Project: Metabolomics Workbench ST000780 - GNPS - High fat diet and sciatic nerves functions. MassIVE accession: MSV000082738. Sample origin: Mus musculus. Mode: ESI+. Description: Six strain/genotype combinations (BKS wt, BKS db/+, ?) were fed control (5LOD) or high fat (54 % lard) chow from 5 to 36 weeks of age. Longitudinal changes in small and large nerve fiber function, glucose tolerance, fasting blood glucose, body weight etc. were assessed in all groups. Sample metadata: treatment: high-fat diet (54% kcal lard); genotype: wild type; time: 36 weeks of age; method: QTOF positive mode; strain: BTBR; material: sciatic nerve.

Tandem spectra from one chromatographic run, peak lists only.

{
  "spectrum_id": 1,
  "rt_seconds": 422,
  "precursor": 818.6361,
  "mz_values": [184.0749, 352.2857, 633.5820, 677.5511, 760.5850],
  "intensity_values": [15, 1, 97, 18, 100]
}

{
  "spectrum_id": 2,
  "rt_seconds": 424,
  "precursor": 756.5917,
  "mz_values": [184.0730, 262.2543, 263.2557, 558.5531, 576.5671, 594.5833, 604.5376, 615.5350, 738.6161, 756.5922],
  "intensity_values": [16, 6, 6, 5, 17, 10, 8, 4, 42, 100]
}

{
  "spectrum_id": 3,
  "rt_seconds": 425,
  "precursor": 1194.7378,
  "mz_values": [289.1514, 1050.1941, 1120.3647, 1120.7003, 1173.2626, 1177.7156, 1178.0496, 1183.3910, 1183.7264, 1189.0602],
  "intensity_values": [11, 11, 37, 37, 13, 11, 10, 100, 70, 12]
}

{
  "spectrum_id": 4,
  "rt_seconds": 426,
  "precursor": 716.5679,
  "mz_values": [325.2744, 326.2786, 327.2816, 339.2887, 340.2929, 341.2957, 376.2626, 377.2635, 378.2679, 575.5270],
  "intensity_values": [21, 29, 19, 64, 100, 72, 33, 45, 29, 96]
}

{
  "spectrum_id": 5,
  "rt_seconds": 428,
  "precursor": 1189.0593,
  "mz_values": [289.1501, 1050.1896, 1087.3383, 1120.3652, 1120.6998, 1173.2646, 1177.7151, 1178.0490, 1183.3875, 1183.7233],
  "intensity_values": [8, 9, 8, 32, 30, 9, 10, 10, 100, 87]
}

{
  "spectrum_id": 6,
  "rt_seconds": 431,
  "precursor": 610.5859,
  "mz_values": [59.0627, 264.2685, 312.2604, 313.2643, 338.2781, 339.2804, 575.4944, 592.5638, 593.5037, 610.5850],
  "intensity_values": [34, 9, 12, 7, 13, 10, 38, 14, 10, 100]
}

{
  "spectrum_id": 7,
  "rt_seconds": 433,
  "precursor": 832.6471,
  "mz_values": [184.0739, 647.5977, 774.6021],
  "intensity_values": [13, 46, 100]
}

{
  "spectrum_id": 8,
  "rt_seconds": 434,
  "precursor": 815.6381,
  "mz_values": [184.0728, 264.2688, 574.5544, 600.5709, 618.5833, 636.5901, 755.4707, 780.6348, 798.6429, 815.6286],
  "intensity_values": [15, 13, 6, 28, 32, 7, 10, 100, 66, 78]
}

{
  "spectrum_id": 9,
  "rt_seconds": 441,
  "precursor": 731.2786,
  "mz_values": [339.2894, 340.2930, 341.2965, 342.2974, 390.2780, 391.2808, 392.2821, 393.2853, 589.5448, 590.5493],
  "intensity_values": [53, 100, 88, 34, 20, 45, 42, 15, 23, 49]
}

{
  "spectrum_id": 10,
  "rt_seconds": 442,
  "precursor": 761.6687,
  "mz_values": [86.0974, 124.9992, 184.0735, 185.0766, 186.0777, 743.6342, 759.1754],
  "intensity_values": [1, 3, 100, 27, 8, 4, 2]
}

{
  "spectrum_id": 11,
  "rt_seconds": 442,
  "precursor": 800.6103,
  "mz_values": [184.0729, 262.2523, 263.2567, 341.3064, 601.5731, 602.5774, 603.5338, 619.5859, 620.5887, 782.6400],
  "intensity_values": [12, 7, 7, 6, 9, 22, 12, 8, 27, 100]
}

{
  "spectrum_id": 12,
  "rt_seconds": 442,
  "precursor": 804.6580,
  "mz_values": [184.0737, 388.2615, 389.3057, 390.2777, 415.3199, 416.2973, 417.3358, 540.3431, 663.5710, 746.6048],
  "intensity_values": [15, 5, 2, 3, 7, 2, 14, 2, 11, 100]
}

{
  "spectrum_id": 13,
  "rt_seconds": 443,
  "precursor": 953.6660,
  "mz_values": [184.0730, 741.6190, 759.6335, 953.6601],
  "intensity_values": [15, 1, 100, 20]
}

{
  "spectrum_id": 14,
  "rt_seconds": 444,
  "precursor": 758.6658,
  "mz_values": [264.2690, 265.2724, 266.2756, 559.5641, 560.5681, 576.5713, 577.5750, 578.5779, 596.5883, 740.6295],
  "intensity_values": [18, 18, 7, 4, 12, 7, 14, 40, 6, 100]
}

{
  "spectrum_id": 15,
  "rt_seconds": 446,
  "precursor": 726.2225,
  "mz_values": [135.1142, 337.2774, 339.2862, 388.2603, 390.2812, 579.5237, 579.5529, 585.4891, 585.5275, 708.5562],
  "intensity_values": [12, 22, 100, 45, 20, 27, 29, 13, 42, 11]
}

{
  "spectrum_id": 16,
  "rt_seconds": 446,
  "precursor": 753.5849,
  "mz_values": [295.3202, 361.2747, 362.2782, 392.2941, 393.2969, 484.2838, 485.2869, 611.5396, 612.5432, 735.5566],
  "intensity_values": [6, 91, 100, 66, 56, 6, 9, 5, 69, 8]
}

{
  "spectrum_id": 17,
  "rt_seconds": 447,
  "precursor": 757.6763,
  "mz_values": [264.2696, 265.2732, 547.5644, 558.5624, 559.5645, 561.5810, 576.5719, 577.5751, 595.5860, 739.6263],
  "intensity_values": [24, 18, 3, 3, 18, 3, 11, 55, 8, 100]
}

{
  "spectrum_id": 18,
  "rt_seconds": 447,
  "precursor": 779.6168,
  "mz_values": [387.2896, 388.2937, 389.3052, 390.3077, 392.2934, 393.2960, 510.3001, 511.3014, 638.5579, 761.5640],
  "intensity_values": [86, 100, 6, 6, 44, 36, 5, 8, 66, 7]
}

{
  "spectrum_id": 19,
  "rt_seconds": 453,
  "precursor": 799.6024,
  "mz_values": [184.0726, 262.2527, 584.5776, 601.5738, 602.5860, 619.5847, 764.6393, 781.6370, 782.6503, 788.6119],
  "intensity_values": [19, 18, 12, 10, 36, 16, 100, 47, 70, 26]
}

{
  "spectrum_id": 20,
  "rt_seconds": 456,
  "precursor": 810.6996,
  "mz_values": [264.2690, 265.2729, 612.5997, 627.5329, 628.6028, 629.6066, 630.6100, 648.6190, 751.5251, 792.6619],
  "intensity_values": [10, 8, 11, 11, 5, 12, 35, 6, 16, 100]
}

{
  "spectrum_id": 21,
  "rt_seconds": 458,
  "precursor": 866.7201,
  "mz_values": [59.0623, 184.0725, 262.0501, 610.5954, 628.6029, 646.6125, 681.5813, 790.6545, 808.6577, 866.7153],
  "intensity_values": [2, 2, 3, 2, 7, 1, 1, 17, 5, 100]
}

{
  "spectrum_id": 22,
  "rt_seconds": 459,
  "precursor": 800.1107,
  "mz_values": [184.0740, 602.5858, 620.6004, 638.6074, 658.5902, 781.6558, 782.6560, 788.6221, 789.6169, 800.1163],
  "intensity_values": [100, 4, 21, 32, 6, 6, 6, 14, 16, 6]
}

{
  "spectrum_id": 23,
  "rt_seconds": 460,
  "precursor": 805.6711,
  "mz_values": [184.0737, 392.2939, 413.3085, 414.3083, 608.5977, 626.6046, 664.5729, 747.6111, 788.6532, 805.6723],
  "intensity_values": [22, 4, 8, 10, 5, 10, 5, 10, 8, 100]
}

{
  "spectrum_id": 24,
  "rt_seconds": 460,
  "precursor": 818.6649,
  "mz_values": [184.0736, 620.5980, 621.5977, 633.5815, 638.6096, 639.6096, 656.6190, 760.5862, 783.6520, 801.6600],
  "intensity_values": [17, 4, 19, 59, 7, 37, 3, 100, 6, 38]
}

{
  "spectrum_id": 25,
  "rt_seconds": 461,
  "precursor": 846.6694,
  "mz_values": [184.0740, 661.6116, 667.6432, 786.0917, 788.6137, 829.6962],
  "intensity_values": [12, 64, 3, 1, 100, 3]
}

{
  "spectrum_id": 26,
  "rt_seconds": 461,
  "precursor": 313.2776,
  "mz_values": [57.0720, 71.0880, 91.0551, 149.0227, 205.0850, 239.2380, 257.2482, 278.2147, 296.2264, 313.2746],
  "intensity_values": [5, 3, 17, 25, 4, 3, 8, 3, 12, 100]
}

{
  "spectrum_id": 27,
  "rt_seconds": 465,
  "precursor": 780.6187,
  "mz_values": [294.3159, 307.2996, 389.3046, 392.2925, 417.3363, 466.3292, 512.3141, 639.5713, 762.5779, 778.0884],
  "intensity_values": [5, 6, 100, 60, 2, 3, 11, 42, 6, 2]
}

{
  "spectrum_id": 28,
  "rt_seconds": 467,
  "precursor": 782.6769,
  "mz_values": [252.2692, 264.2694, 389.3066, 390.3087, 391.3112, 590.5887, 602.5876, 604.6027, 620.5975, 641.5829],
  "intensity_values": [9, 47, 6, 11, 8, 15, 100, 21, 38, 13]
}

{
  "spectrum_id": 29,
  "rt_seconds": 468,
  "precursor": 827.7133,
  "mz_values": [264.2692, 265.2726, 617.6060, 628.6022, 629.6050, 631.6208, 646.6133, 647.6157, 665.6259, 809.6668],
  "intensity_values": [14, 10, 9, 9, 46, 7, 10, 55, 6, 100]
}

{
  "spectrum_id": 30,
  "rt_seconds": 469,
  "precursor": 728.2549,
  "mz_values": [265.2551, 292.2993, 337.2781, 339.2899, 390.2764, 446.3105, 462.2954, 587.5406, 710.5336, 710.5593],
  "intensity_values": [3, 2, 3, 100, 46, 2, 8, 35, 2, 5]
}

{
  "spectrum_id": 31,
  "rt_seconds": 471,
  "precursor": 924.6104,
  "mz_values": [184.0725, 195.0364, 339.2907, 392.2932, 506.3528, 589.5533, 730.5748, 739.6669, 866.6635, 924.6074],
  "intensity_values": [3, 25, 21, 17, 3, 9, 59, 4, 26, 100]
}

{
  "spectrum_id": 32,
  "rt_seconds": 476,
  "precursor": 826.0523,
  "mz_values": [184.0739, 262.2523, 280.2607, 616.6072, 628.6027, 630.6104, 646.6136, 664.6231, 684.6091, 808.6669],
  "intensity_values": [9, 14, 3, 7, 39, 5, 34, 3, 9, 100]
}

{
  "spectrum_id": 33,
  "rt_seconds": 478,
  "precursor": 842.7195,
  "mz_values": [59.0626, 264.2687, 586.5922, 604.6008, 622.6104, 766.6559, 784.6658, 824.6868, 840.0124, 842.7175],
  "intensity_values": [3, 4, 3, 12, 2, 26, 8, 1, 1, 100]
}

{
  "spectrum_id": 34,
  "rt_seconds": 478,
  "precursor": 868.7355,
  "mz_values": [59.0630, 184.0739, 264.2680, 612.6077, 630.6183, 648.6290, 792.6711, 810.6808, 865.9522, 868.7313],
  "intensity_values": [5, 1, 5, 4, 17, 3, 39, 11, 2, 100]
}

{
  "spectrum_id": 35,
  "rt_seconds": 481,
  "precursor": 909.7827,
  "mz_values": [262.2513, 264.2690, 612.6111, 630.6169, 648.6297, 792.6693, 810.6816, 832.6654, 849.6308, 909.7824],
  "intensity_values": [3, 7, 9, 38, 5, 100, 47, 3, 3, 49]
}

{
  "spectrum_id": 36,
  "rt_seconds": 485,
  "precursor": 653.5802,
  "mz_values": [59.0626, 355.2845, 356.2870, 379.2854, 380.2877, 381.2998, 382.3034, 408.3199, 548.4727, 576.5074],
  "intensity_values": [49, 65, 79, 65, 98, 36, 44, 50, 72, 100]
}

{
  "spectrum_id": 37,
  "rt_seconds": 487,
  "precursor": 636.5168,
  "mz_values": [59.0612, 252.2642, 264.2682, 282.2780, 337.2733, 339.2876, 341.3011, 601.5226, 618.6189, 619.5249],
  "intensity_values": [9, 7, 43, 11, 14, 25, 7, 45, 100, 18]
}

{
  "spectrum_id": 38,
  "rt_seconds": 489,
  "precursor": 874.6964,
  "mz_values": [184.0732, 352.2844, 689.6411, 816.6469],
  "intensity_values": [6, 1, 100, 56]
}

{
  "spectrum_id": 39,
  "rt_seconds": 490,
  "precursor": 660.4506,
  "mz_values": [133.0986, 262.2561, 276.2727, 280.2620, 339.2864, 361.2760, 427.2442, 627.5587, 642.5798, 642.6195],
  "intensity_values": [14, 73, 35, 21, 8, 24, 39, 10, 42, 100]
}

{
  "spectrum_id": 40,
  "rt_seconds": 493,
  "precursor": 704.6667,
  "mz_values": [59.0627, 184.0716, 313.2696, 340.2922, 341.2959, 407.3181, 419.2574, 563.5495, 628.5889, 704.6609],
  "intensity_values": [65, 8, 3, 6, 5, 8, 3, 3, 3, 100]
}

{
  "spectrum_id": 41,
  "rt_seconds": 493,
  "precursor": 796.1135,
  "mz_values": [264.2710, 419.3476, 479.3781, 513.3428, 515.3817, 603.5142, 618.6283, 655.5735, 778.6213, 780.6606],
  "intensity_values": [100, 22, 17, 24, 12, 26, 26, 41, 59, 56]
}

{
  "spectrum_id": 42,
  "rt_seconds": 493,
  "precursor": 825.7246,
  "mz_values": [264.2690, 265.2719, 278.2860, 627.6249, 629.6421, 644.6357, 645.6379, 663.6501, 684.6027, 807.6912],
  "intensity_values": [11, 7, 3, 14, 2, 5, 38, 5, 4, 100]
}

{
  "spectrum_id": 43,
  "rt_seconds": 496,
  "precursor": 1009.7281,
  "mz_values": [184.0729, 195.0370, 814.6846, 815.6984, 817.6544, 949.6528, 1009.7274],
  "intensity_values": [12, 1, 3, 100, 1, 2, 21]
}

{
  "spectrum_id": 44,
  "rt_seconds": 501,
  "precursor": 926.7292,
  "mz_values": [184.0729, 448.3454, 508.3668, 732.5575, 821.7024, 866.6328, 868.6775, 926.7289],
  "intensity_values": [7, 4, 8, 3, 1, 7, 100, 17]
}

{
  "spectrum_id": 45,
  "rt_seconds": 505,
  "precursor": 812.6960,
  "mz_values": [264.2679, 282.2789, 602.6216, 614.6190, 616.6364, 632.6288, 650.6412, 794.6808, 796.5315, 812.6918],
  "intensity_values": [24, 9, 12, 43, 14, 82, 17, 100, 10, 18]
}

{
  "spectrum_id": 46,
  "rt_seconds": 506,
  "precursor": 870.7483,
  "mz_values": [59.0632, 184.0740, 264.2694, 614.6220, 632.6339, 650.6447, 794.6868, 812.6976, 867.9597, 870.7460],
  "intensity_values": [6, 3, 7, 7, 24, 4, 53, 15, 3, 100]
}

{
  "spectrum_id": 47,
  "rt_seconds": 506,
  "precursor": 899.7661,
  "mz_values": [184.0732, 264.2693, 614.6227, 632.6326, 650.6430, 794.6857, 812.6959, 839.6805, 841.7149, 899.7652],
  "intensity_values": [2, 12, 11, 38, 6, 100, 57, 2, 10, 49]
}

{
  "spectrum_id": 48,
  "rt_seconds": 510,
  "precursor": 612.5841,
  "mz_values": [264.2688, 313.2739, 339.2813, 339.3030, 341.2998, 577.5208, 577.5486, 579.5359, 594.6058, 595.5175],
  "intensity_values": [88, 44, 49, 12, 3, 100, 6, 18, 12, 10]
}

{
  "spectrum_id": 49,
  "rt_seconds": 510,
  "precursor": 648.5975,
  "mz_values": [252.2680, 264.2685, 282.2792, 600.6083, 612.6080, 628.6002, 630.6169, 631.5671],
  "intensity_values": [7, 60, 12, 5, 18, 2, 100, 1]
}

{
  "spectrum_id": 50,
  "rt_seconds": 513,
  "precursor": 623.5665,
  "mz_values": [264.2680, 265.2711, 266.2849, 267.2875, 339.2898, 340.2927, 341.3032, 587.5945, 605.5445, 605.6046],
  "intensity_values": [26, 22, 4, 4, 50, 53, 6, 8, 8, 100]
}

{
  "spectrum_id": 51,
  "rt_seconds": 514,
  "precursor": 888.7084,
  "mz_values": [184.0721, 687.6257, 703.6536, 830.6608, 871.7268, 888.6992],
  "intensity_values": [9, 4, 28, 100, 1, 41]
}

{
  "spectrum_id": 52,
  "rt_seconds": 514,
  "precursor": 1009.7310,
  "mz_values": [184.0725, 195.0353, 815.6976, 1009.7268],
  "intensity_values": [13, 1, 100, 24]
}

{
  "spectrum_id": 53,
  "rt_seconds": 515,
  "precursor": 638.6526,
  "mz_values": [59.0630, 337.2768, 338.2843, 339.2919, 341.3041, 580.5966, 603.5350, 621.5363, 621.5668, 638.6566],
  "intensity_values": [17, 11, 3, 42, 12, 3, 66, 3, 3, 100]
}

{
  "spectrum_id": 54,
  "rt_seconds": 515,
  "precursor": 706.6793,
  "mz_values": [59.0635, 263.2381, 407.3169, 409.3326, 421.3325, 435.3469, 573.4846, 587.5042, 601.5198, 689.5726],
  "intensity_values": [5, 7, 90, 100, 6, 36, 44, 7, 94, 16]
}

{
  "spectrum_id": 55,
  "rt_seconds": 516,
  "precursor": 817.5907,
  "mz_values": [125.0010, 184.0741, 185.0771, 186.0784, 637.6575, 653.6631, 654.6651, 655.6695, 799.6966, 815.0875],
  "intensity_values": [5, 100, 30, 10, 6, 3, 5, 10, 9, 9]
}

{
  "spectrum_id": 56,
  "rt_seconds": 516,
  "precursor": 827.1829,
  "mz_values": [264.2701, 278.2855, 282.2806, 628.6387, 629.6458, 646.6505, 647.6523, 664.6607, 808.7023, 809.7072],
  "intensity_values": [35, 5, 4, 16, 4, 50, 14, 6, 100, 36]
}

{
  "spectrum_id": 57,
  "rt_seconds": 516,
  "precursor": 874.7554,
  "mz_values": [184.0743, 352.2864, 677.6631, 689.6442, 695.6754, 815.6993, 816.6997, 839.7167, 857.7256],
  "intensity_values": [7, 1, 1, 100, 1, 2, 33, 3, 3]
}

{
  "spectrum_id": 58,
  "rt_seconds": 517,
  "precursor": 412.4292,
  "mz_values": [72.0818, 112.1137, 218.0230, 293.0024, 324.3262, 338.3380, 341.3550, 355.3674, 395.4020, 412.4254],
  "intensity_values": [1, 1, 1, 1, 34, 4, 3, 1, 17, 100]
}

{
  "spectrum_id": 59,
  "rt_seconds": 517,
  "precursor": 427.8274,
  "mz_values": [118.9179, 162.9464, 184.0757, 222.0165, 264.2679, 321.2288, 406.3310, 418.3237, 418.8292, 427.8292],
  "intensity_values": [7, 29, 5, 1, 10, 2, 8, 12, 29, 100]
}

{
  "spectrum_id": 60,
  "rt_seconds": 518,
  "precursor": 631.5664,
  "mz_values": [203.1796, 262.2498, 263.2585, 264.2695, 269.2248, 287.2370, 361.2720, 363.2922, 613.5511, 631.5632],
  "intensity_values": [3, 4, 4, 3, 5, 14, 5, 3, 7, 100]
}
